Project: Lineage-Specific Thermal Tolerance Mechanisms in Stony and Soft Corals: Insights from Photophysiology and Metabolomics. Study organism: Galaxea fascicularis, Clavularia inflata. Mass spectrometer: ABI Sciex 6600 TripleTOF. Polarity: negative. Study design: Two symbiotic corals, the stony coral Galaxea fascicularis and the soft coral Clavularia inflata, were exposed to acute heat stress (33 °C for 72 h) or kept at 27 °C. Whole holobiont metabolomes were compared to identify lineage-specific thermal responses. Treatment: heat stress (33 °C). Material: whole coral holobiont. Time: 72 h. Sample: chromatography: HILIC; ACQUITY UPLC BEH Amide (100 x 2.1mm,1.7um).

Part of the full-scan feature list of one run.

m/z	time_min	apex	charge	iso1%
103.015	0.18	1.0e7	-	-
83.025	0.19	2.3e7	-	-
85.004	0.21	9.3e7	-	-
92.025	0.23	2.5e7	-	-
85.004	0.25	8.8e7	-	-
93.009	0.28	1.0e7	-	-
126.971	0.31	2.4e7	-	-
413.893	0.33	1.8e8	-	-
414.891	0.33	1.6e8	-	-
412.894	0.33	1.2e8	-	-
415.889	0.33	9.9e7	1	39
395.904	0.33	5.8e7	-	-
394.906	0.33	4.4e7	-	-
414.394	0.33	4.1e7	-	-
396.902	0.33	4.0e7	2	25
415.393	0.33	3.9e7	-	-
411.896	0.33	3.8e7	-	-
337.983	0.33	3.6e7	2	29
338.981	0.33	3.0e7	2	32
413.396	0.33	3.0e7	-	-
416.391	0.33	2.5e7	-	-
397.902	0.33	1.9e7	-	-
336.985	0.33	1.7e7	2	25
339.980	0.33	1.5e7	-	-
748.835	0.33	1.5e7	1	22
393.908	0.33	1.4e7	2	26
396.405	0.33	1.3e7	-	-
349.905	0.33	1.2e7	-	-
348.907	0.33	1.1e7	-	-
282.070	0.34	1.6e8	2	26
283.068	0.34	1.2e8	2	25
284.066	0.34	2.7e7	2	24
720.585	0.34	2.5e7	-	-
641.676	0.34	2.5e7	2	40
642.675	0.34	2.3e7	1	58
640.676	0.34	2.2e7	-	-
719.586	0.34	2.0e7	-	-
721.584	0.34	2.0e7	1	62
718.587	0.34	1.1e7	-	-
721.086	0.34	1.1e7	-	-
476.982	0.35	2.9e8	1	18
474.985	0.35	1.8e8	1	17
510.943	0.35	9.9e7	1	21
480.975	0.35	6.6e7	1	18
508.946	0.35	5.3e7	1	15
247.101	0.35	4.7e7	2	29
253.101	0.35	4.5e7	2	33
254.109	0.35	3.9e7	2	26
514.937	0.35	3.8e7	1	15
666.060	0.35	1.2e7	1	42
1000.390	0.35	1.1e7	1	31
274.982	0.36	2.3e7	-	-
273.984	0.36	2.0e7	-	-
98.949	0.36	1.6e7	-	-
235.073	0.36	1.6e7	-	-
275.981	0.36	1.2e7	2	19
505.171	0.36	1.1e7	-	-
363.185	0.37	2.9e7	2	39
471.016	0.37	1.0e7	-	-
200.986	0.39	9.2e7	1	7
261.008	0.39	2.4e7	-	-
292.172	0.40	3.1e8	2	30
493.336	0.40	2.3e8	1	32
293.179	0.40	9.3e7	1	19
282.969	0.40	6.6e7	1	9
374.904	0.40	5.1e7	-	-
421.227	0.40	5.1e7	1	21
230.997	0.40	4.2e7	1	9
325.130	0.40	1.8e7	-	-
337.206	0.40	1.7e7	-	-
585.351	0.40	1.3e7	-	-
285.163	0.40	1.0e7	-	-
477.305	0.41	3.9e8	1	31
475.347	0.41	2.3e8	1	29
265.148	0.41	1.6e8	1	12
465.305	0.41	1.3e8	1	33
491.320	0.41	1.1e8	1	34
278.155	0.41	9.5e7	-	-
479.322	0.41	6.1e7	1	29
489.362	0.41	3.9e7	1	29
309.174	0.41	3.8e7	1	18
575.436	0.41	2.1e7	1	36
353.200	0.41	2.1e7	-	-
293.170	0.41	2.0e7	2	35
291.164	0.41	2.0e7	2	25
505.394	0.41	1.9e7	-	-
461.331	0.41	1.7e7	-	-
264.140	0.41	1.3e7	2	41
463.289	0.41	1.2e7	-	-
561.420	0.41	1.1e7	-	-
489.305	0.41	1.1e7	-	-
505.300	0.41	1.0e7	1	24
284.156	0.42	5.0e8	2	32
270.140	0.42	1.4e8	2	26
216.981	0.42	9.4e7	1	8
209.085	0.42	4.1e7	-	-
285.154	0.42	3.8e7	2	39
250.125	0.42	2.7e7	2	28
569.319	0.42	1.4e7	1	28
96.960	0.42	1.4e7	-	-
140.035	0.42	1.1e7	-	-
137.024	0.42	1.0e7	-	-
166.051	0.42	1.0e7	-	-
277.148	0.43	3.4e9	2	29
126.905	0.43	1.2e9	-	-
339.200	0.43	2.9e8	1	24
278.146	0.43	2.0e8	2	37
380.714	0.43	1.7e8	-	-
555.304	0.43	9.1e7	1	31
577.286	0.43	3.7e7	1	24
120.009	0.43	2.4e7	-	-
457.336	0.43	1.9e7	1	44
203.083	0.43	1.2e7	-	-
112.040	0.43	1.2e7	-	-
353.216	0.43	1.1e7	-	-
325.185	0.44	4.6e8	1	19
417.211	0.44	1.8e7	-	-
236.109	0.44	1.8e7	2	17
247.073	0.44	1.7e7	-	-
605.447	0.44	1.2e7	1	38
622.233	0.44	1.2e7	-	-
311.169	0.45	3.9e8	1	18
297.153	0.45	1.4e8	1	19
507.317	0.45	2.3e7	-	-
493.300	0.45	2.0e7	1	28
481.300	0.45	1.5e7	1	28
206.046	0.46	1.4e7	-	-
163.040	0.46	1.0e7	-	-
276.088	0.46	1.0e7	-	-
149.995	0.47	4.9e7	-	-
208.078	0.47	2.8e7	2	20
126.971	0.47	2.4e7	1	6
189.067	0.47	1.6e7	1	12
203.002	0.47	1.5e7	1	10
628.462	0.47	1.3e7	1	41
162.020	0.47	1.2e7	-	-
591.431	0.49	3.4e7	1	37
196.011	0.49	2.7e7	-	-
92.025	0.49	2.1e7	1	5
577.415	0.49	2.0e7	1	34
91.030	0.49	1.7e7	1	5
662.468	0.49	1.6e7	-	-
660.452	0.49	1.2e7	-	-
201.070	0.49	1.0e7	-	-
175.051	0.50	8.2e7	1	10
163.051	0.50	4.8e7	1	8
148.041	0.50	2.8e7	1	9
287.114	0.50	1.4e7	2	30
301.148	0.50	1.1e7	-	-
80.965	0.51	8.3e7	-	-
300.169	0.51	4.2e7	2	31
194.062	0.51	3.8e7	-	-
406.162	0.51	3.3e7	-	-
580.223	0.51	2.7e7	1	32
206.013	0.51	1.8e7	-	-
574.452	0.51	1.6e7	-	-
230.094	0.51	1.3e7	-	-
596.436	0.52	2.2e8	1	40
149.036	0.52	1.0e8	1	8
274.003	0.52	2.6e7	1	9
230.013	0.52	2.4e7	-	-
192.030	0.52	2.3e7	1	9
122.025	0.52	1.5e7	-	-
82.954	0.52	1.4e7	-	-
286.153	0.52	1.3e7	2	30
528.261	0.53	8.5e8	1	32
470.255	0.53	4.5e8	1	32
412.250	0.53	3.2e8	1	26
514.245	0.53	2.9e8	1	30
456.240	0.53	1.5e8	1	31
398.234	0.53	1.1e8	-	-
600.467	0.53	3.7e7	1	42
570.421	0.53	3.4e7	-	-
568.405	0.53	3.2e7	-	-
116.929	0.53	2.8e7	-	-
276.161	0.53	2.7e7	-	-
935.554	0.53	2.5e7	1	65
124.992	0.53	2.4e7	-	-
572.437	0.53	2.1e7	1	36
219.176	0.53	2.1e7	-	-
614.483	0.53	2.1e7	1	29
1018.555	0.53	2.0e7	1	80
205.160	0.53	1.9e7	-	-
566.207	0.53	1.9e7	1	26
286.181	0.53	1.6e7	-	-
446.376	0.53	1.2e7	-	-
146.966	0.53	1.1e7	-	-
421.296	0.53	1.1e7	1	25
392.147	0.53	1.1e7	-	-
461.364	0.53	1.1e7	-	-
266.140	0.54	1.9e8	1	16
85.004	0.54	1.1e8	1	2
337.104	0.54	5.3e7	-	-
112.041	0.54	4.6e7	-	-
226.072	0.54	4.4e7	-	-
334.203	0.54	2.8e7	-	-
602.446	0.54	2.6e7	1	41
83.025	0.54	2.5e7	-	-
233.155	0.54	2.2e7	-	-
426.196	0.54	1.5e7	1	16
103.015	0.54	1.3e7	-	-
609.381	0.54	1.2e7	-	-
653.302	0.54	1.1e7	-	-
80.917	0.54	1.1e7	-	-
486.250	0.55	1.1e9	1	30
472.235	0.55	4.1e8	1	30
428.245	0.55	8.8e7	1	28
376.152	0.55	6.1e7	-	-
315.197	0.55	4.4e7	1	22
414.229	0.55	3.8e7	1	27
126.056	0.55	3.7e7	-	-
331.192	0.55	3.7e7	-	-
313.181	0.55	3.1e7	-	-
252.124	0.55	2.2e7	-	-
391.213	0.55	2.0e7	-	-
544.256	0.55	1.7e7	-	-
377.234	0.55	1.5e7	-	-
100.934	0.55	1.4e7	-	-
98.025	0.55	1.3e7	-	-
513.322	0.55	1.3e7	-	-
373.202	0.56	9.5e7	1	27
433.224	0.56	5.5e7	1	28
223.029	0.56	4.4e7	-	-
629.349	0.56	3.7e7	1	60
345.244	0.56	3.6e7	-	-
210.077	0.56	2.8e7	-	-
239.060	0.56	2.1e7	-	-
371.186	0.56	1.2e7	-	-
197.119	0.56	1.0e7	-	-
590.447	0.57	3.9e7	1	38
604.463	0.57	3.0e7	1	34
531.241	0.57	2.9e7	-	-
588.431	0.57	2.9e7	1	38
618.478	0.57	1.7e7	-	-
110.976	0.59	7.3e7	-	-
455.175	0.59	3.3e7	1	21
351.221	0.59	2.4e7	1	19
565.247	0.59	2.2e7	-	-
180.034	0.59	1.7e7	-	-
607.426	0.59	1.3e7	1	34
337.206	0.59	1.2e7	-	-
171.012	0.60	3.1e7	-	-
444.240	0.60	1.9e7	-	-
645.344	0.60	1.6e7	1	44
194.046	0.60	1.6e7	-	-
196.911	0.61	1.7e8	-	-
405.192	0.61	1.1e8	1	24
468.188	0.61	4.0e7	-	-
329.176	0.61	3.7e7	1	20
311.166	0.61	2.8e7	1	25
389.197	0.61	2.8e7	-	-
345.171	0.61	2.3e7	-	-
292.125	0.61	2.0e7	2	33
347.187	0.61	2.0e7	-	-
267.176	0.61	1.8e7	-	-
285.150	0.61	1.8e7	-	-
285.186	0.61	1.4e7	-	-
214.072	0.61	1.2e7	-	-
279.117	0.61	1.2e7	2	30
209.057	0.61	1.1e7	-	-
285.117	0.61	1.1e7	2	32
431.293	0.62	1.1e9	1	26
327.160	0.62	7.1e7	-	-
441.169	0.62	4.1e7	-	-
445.309	0.62	3.3e7	-	-
283.170	0.62	2.7e7	-	-
837.490	0.62	2.4e7	-	-
841.515	0.62	1.3e7	-	-
417.278	0.63	7.0e8	1	26
937.514	0.63	2.7e7	1	51
295.301	0.63	1.7e7	-	-
808.533	0.63	1.4e7	-	-
236.990	0.63	1.0e7	-	-
331.264	0.64	9.6e7	1	27
809.545	0.64	3.6e7	-	-
865.514	0.64	1.9e7	-	-
355.264	0.64	1.5e7	-	-
413.164	0.64	1.3e7	-	-
405.278	0.65	9.2e9	1	23
403.262	0.65	6.6e9	1	23
377.246	0.65	2.2e9	1	21
391.262	0.65	1.8e9	1	23
389.246	0.65	4.6e8	1	21
419.294	0.65	2.3e8	1	27
267.269	0.65	1.2e8	1	19
433.310	0.65	1.2e8	1	28
375.231	0.65	8.9e7	1	16
435.288	0.65	4.8e7	1	23
408.243	0.65	4.2e7	-	-
401.246	0.65	3.3e7	1	21
429.278	0.65	2.5e7	-	-
437.304	0.65	2.2e7	1	27
418.264	0.65	1.9e7	-	-
392.249	0.65	1.7e7	-	-
509.087	0.65	1.5e7	-	-
281.285	0.65	1.5e7	-	-
434.258	0.65	1.2e7	-	-
227.202	0.66	7.4e7	1	16
273.186	0.66	4.4e7	1	16
251.202	0.66	2.6e7	-	-
249.186	0.66	2.0e7	1	18
225.186	0.66	2.0e7	-	-
435.203	0.66	1.3e7	-	-
763.467	0.67	1.8e8	1	45
765.483	0.67	1.6e8	1	42
335.223	0.67	3.2e7	1	32
319.228	0.67	2.9e7	1	26
793.515	0.67	2.6e7	1	38
365.270	0.67	2.5e7	1	25
737.451	0.67	1.5e7	-	-
505.203	0.67	1.5e7	-	-
791.498	0.67	1.5e7	1	41
413.291	0.67	1.4e7	1	31
347.259	0.67	1.0e7	-	-
116.929	0.68	2.3e7	-	-
91.030	0.68	1.0e7	-	-
750.553	0.70	4.1e7	1	49
736.538	0.70	2.3e7	1	41
103.015	0.70	1.1e7	-	-
180.981	0.71	1.3e7	-	-
329.249	0.73	1.7e7	-	-
303.233	0.74	1.3e9	1	22
83.025	0.74	2.8e7	1	6
281.249	0.75	1.6e8	1	19
327.233	0.75	1.5e8	1	25
85.004	0.75	1.2e8	1	4
92.026	0.75	2.1e7	-	-
301.217	0.76	5.0e8	1	22
279.233	0.76	3.3e8	1	20
283.264	0.76	1.2e8	1	18
214.072	0.76	1.2e7	-	-
333.207	0.77	2.6e7	1	23
267.233	0.77	1.1e7	1	13
275.202	0.78	3.5e8	1	21
277.217	0.78	2.6e8	1	20
255.233	0.79	8.8e8	1	17
253.217	0.79	4.5e8	1	18
116.929	0.79	3.8e7	-	-
150.922	0.79	3.5e7	1	4
148.924	0.79	3.4e7	-	-
92.025	0.79	2.7e7	-	-
307.192	0.79	1.1e7	1	19
411.312	0.79	1.0e7	1	29
251.202	0.80	6.8e7	1	19
241.217	0.80	3.3e7	1	12
299.202	0.80	1.7e7	1	23
431.293	0.82	3.6e8	1	27
249.186	0.82	7.7e7	1	17
126.971	0.82	2.4e7	-	-
103.015	0.82	1.0e7	-	-
227.202	0.83	3.2e8	1	16
417.278	0.83	2.4e8	1	25
225.186	0.83	9.3e7	1	14
403.262	0.84	2.6e9	1	23
317.212	0.84	8.6e7	1	22
78.919	0.84	8.0e7	-	-
267.269	0.84	3.6e7	1	20
503.187	0.84	2.3e7	1	31
829.512	0.84	1.2e7	1	36
80.917	0.85	2.6e8	-	-
389.246	0.85	1.5e8	1	21
273.186	0.86	1.2e8	1	20
106.981	0.86	7.8e7	1	2
441.322	0.86	3.4e7	1	32
229.196	0.86	3.3e7	1	23
126.970	0.86	2.4e7	-	-
393.301	0.86	2.2e7	1	28
375.231	0.86	1.8e7	1	22
175.149	0.86	1.2e7	-	-
78.919	0.89	2.5e9	-	-
413.291	0.89	1.1e7	1	29
80.917	0.90	2.8e9	-	-
180.842	0.90	5.3e7	-	-
178.844	0.91	5.1e7	-	-
106.981	0.91	4.2e7	-	-
78.919	0.93	2.7e9	-	-
160.843	0.93	4.0e7	-	-
162.841	0.93	2.3e7	-	-
177.870	0.93	1.1e7	-	-
80.917	0.95	2.9e9	-	-
106.981	0.95	3.4e7	-	-
182.825	0.95	2.6e7	-	-
126.971	0.95	2.0e7	-	-
238.754	0.95	1.4e7	-	-
240.752	0.95	1.2e7	-	-
158.845	0.96	1.9e7	-	-
180.827	0.96	1.2e7	-	-
184.823	0.97	1.2e7	-	-
624.312	0.98	2.7e7	1	34
677.346	0.98	1.2e7	1	35
675.349	0.98	1.0e7	1	35
78.919	0.99	2.5e9	-	-
80.914	0.99	1.9e7	-	-
668.339	1.00	2.4e7	1	37
319.228	1.01	1.6e7	1	23
937.515	1.01	1.2e7	1	57
126.971	1.02	2.3e7	-	-
544.386	1.04	1.4e7	1	33
317.212	1.05	1.4e7	-	-
337.239	1.05	1.0e7	1	18
